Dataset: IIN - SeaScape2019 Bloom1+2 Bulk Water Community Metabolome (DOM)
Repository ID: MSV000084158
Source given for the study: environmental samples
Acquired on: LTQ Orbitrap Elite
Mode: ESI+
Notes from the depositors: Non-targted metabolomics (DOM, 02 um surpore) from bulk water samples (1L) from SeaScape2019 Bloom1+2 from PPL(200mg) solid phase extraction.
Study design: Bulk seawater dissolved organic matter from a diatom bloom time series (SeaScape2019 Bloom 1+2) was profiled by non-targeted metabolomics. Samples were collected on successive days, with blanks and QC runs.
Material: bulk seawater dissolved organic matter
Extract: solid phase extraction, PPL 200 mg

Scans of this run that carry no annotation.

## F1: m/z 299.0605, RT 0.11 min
[57.0695 0.373]
[69.0694 0.741]
[71.0850 0.417]
[83.0851 0.605]
[96.9706 0.315]
[97.0647 0.371]
[97.1004 0.725]
[97.8620 0.330]
[100.8861 0.316]
[101.9119 0.321]
[103.0746 1.000]
[107.0853 0.564]
[117.0907 0.352]
[121.1003 0.385]
[122.0709 0.432]
[125.0968 0.385]
[135.1166 0.397]
[139.1114 0.544]
[139.8700 0.340]
[149.1321 0.380]
[211.2609 0.333]
[220.0302 0.404]
[239.1431 0.333]
[253.1943 0.870]
[292.0000 0.351]

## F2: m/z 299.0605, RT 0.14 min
[57.0702 0.417]
[71.0858 1.000]
[83.0483 0.332]
[83.0856 0.505]
[83.9484 0.368]
[85.0099 0.309]
[85.1012 0.533]
[95.0858 0.369]
[96.8693 0.390]
[103.0755 0.967]
[109.1010 0.500]
[117.0917 0.708]
[122.0718 0.381]
[125.0960 0.422]
[126.8690 0.407]
[139.9719 0.369]
[149.1329 0.595]
[176.7917 0.395]
[225.1278 0.441]
[239.1450 0.586]
[253.1249 0.397]
[253.1960 0.660]
[271.1705 0.768]
[281.1581 0.384]

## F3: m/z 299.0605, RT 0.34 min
[56.9536 0.382]
[57.0699 0.348]
[69.0700 0.432]
[77.0685 0.462]
[83.0854 0.729]
[90.0587 0.385]
[97.0648 0.390]
[97.1011 0.706]
[99.8789 0.364]
[103.0754 1.000]
[109.1014 0.435]
[117.0909 0.710]
[121.1009 0.837]
[125.0963 0.799]
[125.8967 0.379]
[135.1167 0.599]
[135.1470 0.447]
[253.1590 0.766]
[257.1158 0.434]
[257.1543 0.417]
[281.1542 0.848]

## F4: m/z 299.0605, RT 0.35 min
[52.9823 0.315]
[57.0698 0.365]
[61.0394 0.277]
[76.0373 0.259]
[83.0854 0.333]
[84.0309 0.317]
[85.1008 0.480]
[86.0737 0.453]
[103.0753 1.000]
[111.0795 0.321]
[117.0909 0.376]
[125.0955 0.573]
[135.1165 0.575]
[191.1991 0.319]
[253.1956 0.792]
[271.1692 0.633]
[281.1563 0.318]

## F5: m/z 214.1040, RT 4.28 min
[60.0553 0.017]
[81.0694 0.015]
[88.0757 0.006]
[130.0496 0.017]
[137.1319 0.009]
[141.0002 0.012]
[153.0884 0.017]
[158.0266 0.008]
[196.1128 0.005]
[196.1326 0.015]
[196.1811 0.005]
[214.1046 1.000]

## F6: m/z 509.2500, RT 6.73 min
[122.0708 0.012]
[509.2543 1.000]

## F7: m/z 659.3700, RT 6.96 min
[333.0912 0.005]
[659.3702 1.000]

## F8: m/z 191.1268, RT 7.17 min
[60.8912 0.273]
[77.9423 0.294]
[121.1006 0.297]
[131.0848 0.834]
[145.0642 0.379]
[145.1007 1.000]
[147.0788 0.381]
[149.0592 0.353]
[149.0956 0.624]
[149.9516 0.356]
[163.0745 0.697]
[163.1116 0.762]
[173.0593 0.898]
[173.0954 0.831]
[173.1312 0.541]
[175.1985 0.296]

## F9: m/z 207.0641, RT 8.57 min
[149.0231 1.000]
[207.0650 0.439]

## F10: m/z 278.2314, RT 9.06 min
[57.0334 0.629]
[61.9693 0.279]
[67.0755 0.318]
[70.9960 0.327]
[71.0893 0.324]
[99.0801 0.505]
[102.1241 0.292]
[143.1141 0.286]
[158.9834 0.302]
[206.1903 0.306]
[218.1189 0.722]
[232.1325 1.000]
[245.1425 0.265]
[246.1127 0.333]
[250.1437 0.654]
[260.1308 0.969]
[272.8276 0.301]

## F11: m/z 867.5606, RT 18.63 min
[795.5410 0.157]
[796.5436 0.026]
[867.5628 1.000]

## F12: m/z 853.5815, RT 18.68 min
[453.2901 0.006]
[853.5834 1.000]

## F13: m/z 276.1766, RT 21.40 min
[253.0063 0.012]
[276.1766 1.000]

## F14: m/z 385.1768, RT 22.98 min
[67.9456 0.013]
[83.0850 0.015]
[87.1074 0.018]
[97.1012 0.017]
[98.9139 0.016]
[102.1174 0.014]
[137.0210 0.014]
[159.1122 0.014]
[162.0207 0.017]
[170.0393 0.014]
[206.9275 0.014]
[267.8892 0.014]
[373.0068 0.022]
[385.1773 1.000]

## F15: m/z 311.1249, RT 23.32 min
[142.9383 1.000]
[160.9489 0.078]
[183.9648 0.028]
[311.1257 0.855]
